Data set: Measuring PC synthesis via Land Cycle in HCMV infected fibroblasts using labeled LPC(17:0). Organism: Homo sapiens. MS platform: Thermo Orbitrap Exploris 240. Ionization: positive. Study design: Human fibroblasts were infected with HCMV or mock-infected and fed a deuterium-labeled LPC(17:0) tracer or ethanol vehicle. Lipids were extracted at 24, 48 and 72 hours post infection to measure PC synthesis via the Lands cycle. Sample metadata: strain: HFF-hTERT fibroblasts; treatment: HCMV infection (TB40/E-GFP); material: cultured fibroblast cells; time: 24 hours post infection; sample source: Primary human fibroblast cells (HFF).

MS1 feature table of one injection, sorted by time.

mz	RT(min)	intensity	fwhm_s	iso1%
994.8795	12.08	1.6e5	9	81
887.7889	12.08	1.1e5	14	-
1309.1623	12.09	6.8e4	6	-
800.7279	12.11	6.7e5	5	56
654.6184	12.11	5.9e5	6	54
721.5894	12.11	3.7e5	5	61
1647.4479	12.11	1.1e5	5	114
738.7122	12.12	8.5e5	5	47
724.6964	12.12	1.3e5	6	-
1296.1592	12.12	9.6e4	4	115
675.5501	12.13	1.0e5	8	63
696.6654	12.13	9.2e4	6	50
758.6804	12.13	7.5e4	4	71
489.4151	12.13	6.5e4	18	-
826.7433	12.15	8.2e5	4	61
942.8480	12.15	7.1e5	6	60
747.6050	12.15	4.0e5	5	50
867.7414	12.15	3.6e5	7	60
921.7305	12.15	2.6e5	6	52
812.7280	12.15	1.5e5	4	56
904.8359	12.15	1.4e5	4	-
1020.8958	12.15	1.1e5	4	78
929.8181	12.15	9.7e4	5	-
955.7719	12.15	9.5e4	8	74
1334.1762	12.15	9.1e4	2	-
952.8234	12.15	8.2e4	9	-
785.7004	12.15	7.3e4	4	-
973.7439	12.15	6.3e4	4	-
1034.9105	12.16	2.6e5	6	89
616.4629	12.16	1.4e5	33	-
613.1821	12.16	1.2e5	18	-
713.5636	12.16	1.0e5	9	-
467.2620	12.16	9.1e4	14	-
784.6962	12.16	8.8e4	4	-
763.5791	12.16	8.6e4	3	-
503.3559	12.16	8.3e4	40	-
1058.9103	12.16	6.4e4	7	-
435.3218	12.16	6.1e4	13	-
845.6995	12.17	2.7e5	5	51
897.7135	12.17	1.3e5	4	67
901.7266	12.17	1.1e5	7	-
866.8172	12.18	8.5e5	5	64
880.8323	12.18	3.4e5	5	68
912.8012	12.18	1.4e5	11	75
974.8166	12.18	1.1e5	10	90
527.3194	12.18	6.7e4	8	-
551.5031	12.19	2.2e5	6	31
683.3189	12.19	7.1e4	10	-
363.1568	12.21	9.0e4	11	-
610.4100	12.21	6.7e4	8	-
1059.9150	12.21	6.4e4	5	-
973.8981	12.22	2.7e5	6	41
996.8948	12.22	1.3e5	13	58
366.3730	12.22	9.2e4	11	-
521.3666	12.22	7.7e4	136	-
915.8169	12.22	6.8e4	9	-
536.4003	12.24	7.4e4	17	-
762.7123	12.25	3.1e5	5	62
685.5894	12.25	1.8e5	4	46
894.7577	12.25	1.5e5	9	-
299.0617	12.25	7.9e4	33	-
214.2166	12.25	6.6e4	18	-
1530.3416	12.25	6.4e4	4	101
888.8012	12.26	7.0e5	7	62
906.8476	12.26	5.1e5	6	78
1480.3252	12.26	5.0e5	4	99
972.8922	12.26	4.6e5	9	-
1322.1740	12.26	4.2e5	4	118
871.7150	12.26	3.9e5	5	45
764.7278	12.26	2.7e5	6	-
734.6814	12.26	2.6e5	6	57
765.7313	12.26	2.1e5	4	-
577.5189	12.26	2.1e5	9	51
893.7573	12.26	1.6e5	7	-
940.7188	12.26	1.1e5	6	-
675.6070	12.26	1.1e5	4	-
1310.1735	12.26	8.6e4	3	-
660.3526	12.26	8.5e4	8	-
704.5157	12.26	7.5e4	21	-
335.2791	12.26	7.4e4	40	-
488.3370	12.26	6.6e4	13	-
1351.2965	12.27	5.6e5	4	111
684.6651	12.27	5.4e5	4	55
713.7002	12.27	4.5e5	4	-
1317.2181	12.27	4.4e5	3	87
680.6340	12.27	4.0e5	4	61
663.5477	12.27	2.8e5	4	38
531.4447	12.27	2.4e5	59	25
698.6814	12.27	2.3e5	4	-
450.3577	12.27	2.1e5	18	35
923.7290	12.27	2.1e5	4	49
938.8171	12.27	1.3e5	7	63
1337.2818	12.27	1.1e5	5	105
420.3191	12.27	1.1e5	16	-
1038.8539	12.27	1.1e5	4	-
1306.2226	12.27	1.0e5	3	-
685.6163	12.27	9.3e4	4	-
410.3477	12.27	8.0e4	28	-
512.2640	12.27	7.6e4	6	-
358.3681	12.27	7.6e4	38	-
277.1798	12.27	6.8e4	9	-
415.2114	12.27	6.1e4	11	-
1250.1764	12.28	6.4e5	4	109
715.5609	12.28	1.1e5	4	-
516.3318	12.28	8.2e4	16	-
558.4212	12.28	7.4e4	14	-
1896.7390	12.29	5.9e5	4	180
1891.7853	12.29	3.5e5	3	150
1309.2486	12.29	1.6e5	4	122
1343.2348	12.29	1.2e5	3	123
688.1996	12.29	1.0e5	38	-
1289.1375	12.29	9.9e4	3	-
481.4250	12.29	7.4e4	25	-
210.1206	12.29	6.5e4	8	-
802.7435	12.30	7.0e5	5	69
723.6047	12.30	3.3e5	6	60
729.7219	12.30	1.4e5	4	-
714.7030	12.30	1.3e5	4	-
1348.1904	12.30	1.1e5	4	116
686.6716	12.30	9.4e4	4	-
760.6968	12.30	8.6e4	3	-
1037.8498	12.30	8.4e4	4	-
209.2012	12.30	8.1e4	16	-
1288.1330	12.30	7.7e4	3	-
435.3221	12.30	6.5e4	3	-
1923.7589	12.31	2.4e5	3	-
788.7276	12.31	1.1e5	6	66
1506.3406	12.32	1.9e5	4	104
1922.7581	12.32	1.2e5	3	-
963.9049	12.33	4.4e5	8	-
1949.7748	12.33	3.6e5	3	82
1377.3132	12.33	2.1e5	4	91
897.7311	12.33	1.8e5	8	81
1276.1907	12.33	1.6e5	3	94
949.7442	12.33	1.2e5	8	-
517.4465	12.33	1.1e5	23	-
538.1622	12.33	7.4e4	4	-
1370.2526	12.33	6.8e4	3	-
879.8110	12.34	8.3e5	7	-
918.8481	12.34	7.9e5	8	-
742.5800	12.34	2.9e5	6	-
1534.3635	12.34	1.9e5	6	-
1944.8223	12.34	1.3e5	3	91
809.5640	12.35	1.0e5	5	-
835.2392	12.35	8.1e4	40	-
1064.8702	12.35	7.5e4	6	-
257.2263	12.36	2.0e5	5	-
215.1795	12.36	1.5e5	5	-
977.8352	12.36	9.8e4	16	-
467.2618	12.36	8.3e4	9	-
1974.7858	12.37	9.0e5	4	177
1969.8334	12.37	7.7e5	3	150
1019.9513	12.37	6.4e5	3	82
919.8515	12.37	6.0e5	8	-
1302.2071	12.37	5.9e5	4	91
1403.3275	12.37	5.8e5	5	107
950.8167	12.37	5.8e5	6	82
689.5633	12.37	4.7e5	7	51
1532.3568	12.37	3.9e5	6	104
651.6079	12.37	2.4e5	4	47
243.2107	12.37	2.4e5	6	-
682.6491	12.37	2.3e5	6	45
1034.9103	12.37	2.0e5	6	-
735.5599	12.37	2.0e5	5	54
906.8621	12.37	1.9e5	4	-
1340.1624	12.37	1.9e5	6	93
880.8146	12.37	1.7e5	6	-
287.2732	12.37	1.6e5	8	-
1389.3123	12.37	1.5e5	3	108
758.5671	12.37	1.5e5	6	65
1361.2804	12.37	1.4e5	4	83
1392.1774	12.37	1.4e5	3	84
803.5471	12.37	1.3e5	5	-
386.3784	12.37	1.3e5	5	-
588.5099	12.37	1.2e5	4	-
273.2577	12.37	1.2e5	4	-
731.5479	12.37	1.2e5	6	-
247.2421	12.37	1.1e5	5	-
313.2889	12.37	1.1e5	4	-
603.5344	12.37	1.0e5	11	-
221.1172	12.37	9.5e4	10	-
217.1951	12.37	8.8e4	3	-
203.1795	12.37	8.7e4	4	-
201.1638	12.37	7.6e4	4	-
697.6508	12.37	6.9e4	5	-
966.7344	12.37	6.7e4	5	-
741.5768	12.38	5.0e5	6	-
484.3843	12.38	1.3e5	6	-
233.2264	12.38	1.3e5	4	-
1346.2506	12.38	1.1e5	9	117
724.6596	12.38	9.5e4	4	-
751.7162	12.38	8.7e4	4	-
724.6967	12.39	6.0e5	6	53
909.8665	12.39	2.2e5	5	-
259.2419	12.39	1.6e5	4	-
663.6083	12.39	1.3e5	4	-
1535.3677	12.39	9.6e4	4	-
964.9083	12.39	8.4e4	4	-
894.8462	12.39	7.8e4	3	-
1058.9110	12.39	7.6e4	5	-
